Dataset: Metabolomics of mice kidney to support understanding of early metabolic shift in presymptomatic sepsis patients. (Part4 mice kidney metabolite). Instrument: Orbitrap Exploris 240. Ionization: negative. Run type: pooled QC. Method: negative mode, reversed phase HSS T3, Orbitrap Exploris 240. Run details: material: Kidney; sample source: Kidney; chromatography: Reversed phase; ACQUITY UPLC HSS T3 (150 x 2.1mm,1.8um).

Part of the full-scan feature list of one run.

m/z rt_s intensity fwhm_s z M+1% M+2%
487.350 389 4.4e5 3 - - -
586.271 389 3.0e5 3 1 29 -
378.065 389 2.6e5 3 - - -
357.214 389 2.3e5 3 - - -
508.255 389 1.9e5 3 - - -
890.978 389 1.8e5 3 2 114 -
898.501 389 1.4e5 3 1 39 -
322.141 389 1.4e5 3 - - -
436.134 389 1.4e5 3 - - -
343.096 389 1.2e5 3 - - -
518.283 389 9.7e4 3 - - -
311.159 389 9.7e4 3 - - -
476.169 389 9.4e4 3 - - -
398.152 389 9.3e4 3 - - -
358.118 389 8.7e4 3 - - -
230.103 389 8.5e4 3 - - -
357.164 389 8.5e4 3 - - -
437.168 389 8.4e4 3 - - -
472.278 389 8.3e4 3 - - -
535.274 389 8.2e4 3 - - -
446.158 390 1.3e5 3 - - -
375.171 390 1.2e5 3 - - -
406.050 391 3.9e5 3 - - -
516.316 391 2.8e5 3 - - -
375.120 391 2.7e5 3 - - -
396.022 391 1.7e5 3 - - -
644.305 391 1.5e5 3 1 47 -
506.286 391 1.1e5 3 - - -
470.310 391 1.0e5 3 - - -
415.203 391 9.8e4 3 - - -
681.839 391 9.7e4 3 - - -
398.019 391 7.3e4 3 - - -
329.115 391 6.0e4 3 - - -
513.268 391 5.7e4 3 - - -
499.239 391 4.1e5 5 - - -
307.130 391 1.5e5 3 - - -
216.124 391 1.3e5 3 - - -
318.110 391 1.0e5 3 - - -
271.166 391 8.0e4 4 - - -
662.280 391 6.0e4 3 - - -
377.133 392 3.6e5 3 - - -
649.394 392 2.5e5 3 - - -
816.426 392 2.4e5 3 1 44 -
331.128 392 2.3e5 3 - - -
363.065 392 2.3e5 3 - - -
421.223 392 1.9e5 5 1 21 26
388.005 392 1.5e5 3 - - -
151.040 392 1.5e5 3 - - -
390.170 392 1.5e5 3 - - -
465.201 392 1.4e5 3 - - -
743.912 392 1.4e5 3 2 68 -
353.036 392 1.3e5 3 - - -
365.065 392 1.2e5 3 - - -
628.335 392 1.1e5 3 - - -
390.002 392 1.1e5 3 - - -
448.241 392 9.9e4 6 1 41 -
399.273 392 9.4e4 3 - - -
671.342 392 9.3e4 3 - - -
399.115 392 8.8e4 3 - - -
362.057 392 8.0e4 3 - - -
392.219 392 7.1e4 3 - - -
294.102 392 6.6e4 3 - - -
406.067 392 6.5e4 3 - - -
809.894 392 5.7e4 3 - - -
188.093 393 3.9e5 3 - - -
358.198 393 3.3e5 3 - - -
489.236 393 2.7e5 3 - - -
364.188 393 2.2e5 3 - - -
598.235 393 1.4e5 3 - - -
520.219 393 1.3e5 3 - - -
608.367 393 1.2e5 3 - - -
478.181 393 1.1e5 3 - - -
645.337 393 1.1e5 3 - - -
443.251 393 1.1e5 3 - - -
674.853 393 9.4e4 3 - - -
137.024 393 8.6e4 3 - - -
484.241 393 8.4e4 3 - - -
508.241 393 7.9e4 2 - - -
865.911 393 7.6e4 3 2 88 -
547.236 393 7.1e4 3 - - -
528.231 393 6.6e4 3 - - -
599.273 393 2.8e5 3 2 63 -
577.249 393 1.7e5 2 - - -
415.155 393 1.3e5 3 - - -
403.200 393 1.1e5 8 - - -
379.161 393 8.0e4 3 - - -
189.077 393 5.9e4 3 - - -
457.192 394 1.4e5 3 - - -
867.921 394 1.3e5 3 2 99 -
780.916 394 8.4e4 3 2 93 -
725.432 394 8.3e4 3 - - -
611.295 394 8.3e4 3 - - -
373.188 394 7.0e4 3 - - -
372.214 394 6.0e4 3 - - -
784.817 395 2.0e5 3 2 92 -
366.180 395 1.4e5 3 - - -
953.523 395 7.4e4 3 - - -
599.197 395 4.5e5 3 1 30 -
574.382 395 3.2e5 3 - - -
521.181 395 2.8e5 3 - - -
531.209 395 2.3e5 3 - - -
548.200 395 1.8e5 3 - - -
546.330 395 1.7e5 3 - - -
485.204 395 1.7e5 3 - - -
544.188 395 1.3e5 3 - - -
403.162 395 7.9e4 3 - - -
629.424 395 6.6e4 3 - - -
357.164 396 4.0e5 3 1 20 -
576.238 396 3.5e5 3 - - -
375.171 396 3.5e5 3 - - -
311.159 396 2.9e5 3 - - -
368.036 396 1.9e5 3 - - -
379.146 396 1.6e5 3 - - -
333.068 396 1.5e5 3 - - -
471.208 396 1.5e5 3 - - -
384.099 396 1.5e5 3 - - -
785.449 396 1.4e5 3 - - -
417.218 396 1.1e5 3 - - -
431.214 396 1.0e5 3 - - -
369.044 396 9.8e4 3 - - -
406.198 396 9.7e4 3 - - -
560.367 396 8.9e4 3 - - -
692.398 396 8.7e4 3 - - -
411.084 396 8.5e4 3 - - -
359.140 396 6.7e4 3 - - -
328.149 396 6.7e4 3 - - -
544.372 397 4.4e5 3 - - -
343.096 397 3.0e5 3 1 16 35
344.219 397 2.3e5 3 - - -
414.186 397 2.1e5 3 - - -
578.356 397 2.1e5 3 - - -
530.356 397 2.0e5 3 - - -
415.220 397 2.0e5 3 - - -
372.099 397 1.8e5 3 - - -
413.204 397 1.8e5 3 - - -
334.177 397 1.5e5 5 - - -
342.088 397 1.5e5 3 - - -
370.033 397 1.4e5 3 1 34 -
386.099 397 1.2e5 3 - - -
279.148 397 1.2e5 3 - - -
713.422 397 1.1e5 3 - - -
448.170 397 7.8e4 3 - - -
645.420 397 7.5e4 5 - - -
336.169 397 7.4e4 3 - - -
668.399 397 7.0e4 3 - - -
645.810 397 6.8e4 3 - - -
475.177 397 4.1e5 3 - - -
714.880 397 4.0e5 3 2 71 -
416.194 397 3.9e5 3 - - -
444.226 397 2.8e5 3 1 40 -
725.316 397 2.2e5 3 2 75 -
847.086 397 1.6e5 3 - - -
547.768 397 1.4e5 3 - - -
380.230 397 1.2e5 5 - - -
400.170 397 1.1e5 5 - - -
366.146 397 1.1e5 7 - - -
380.182 397 1.0e5 3 - - -
631.404 397 9.9e4 3 - - -
392.183 397 8.8e4 4 - - -
370.154 397 8.6e4 3 - - -
272.161 397 8.5e4 5 - - -
485.258 397 7.4e4 3 - - -
486.257 397 7.0e4 5 - - -
711.356 397 6.3e4 3 - - -
333.113 398 4.6e5 3 - - -
792.906 398 3.9e5 3 2 95 -
203.092 398 3.3e5 3 - - -
436.245 398 2.4e5 2 - - -
189.113 398 2.3e5 3 - - -
387.225 398 1.5e5 4 - - -
501.218 398 1.5e5 4 - - -
417.235 398 1.5e5 3 - - -
537.293 398 1.2e5 2 - - -
517.195 398 1.1e5 3 - - -
423.201 398 1.0e5 6 - - -
515.233 398 1.0e5 6 - - -
431.252 398 8.6e4 3 - - -
157.087 398 8.1e4 3 - - -
601.321 398 7.8e4 3 - - -
439.179 398 7.8e4 4 - - -
535.162 398 7.0e4 3 - - -
555.315 398 6.0e4 3 - - -
485.223 399 3.6e5 4 1 21 -
732.426 399 3.5e5 3 1 37 -
783.423 399 3.1e5 3 - - -
74.025 399 3.1e5 3 - - -
715.436 399 3.0e5 3 - - -
669.431 399 2.8e5 3 1 44 -
407.206 399 2.3e5 3 - - -
728.414 399 1.4e5 3 - - -
336.989 399 1.3e5 3 - - -
434.226 399 1.1e5 4 - - -
260.054 399 1.1e5 3 - - -
728.348 399 1.1e5 3 - - -
916.953 399 1.0e5 2 - - -
409.204 399 8.2e4 3 - - -
437.217 399 6.5e4 7 - - -
489.124 399 2.5e5 3 - - -
474.171 399 2.2e5 3 - - -
421.137 399 2.0e5 3 - - -
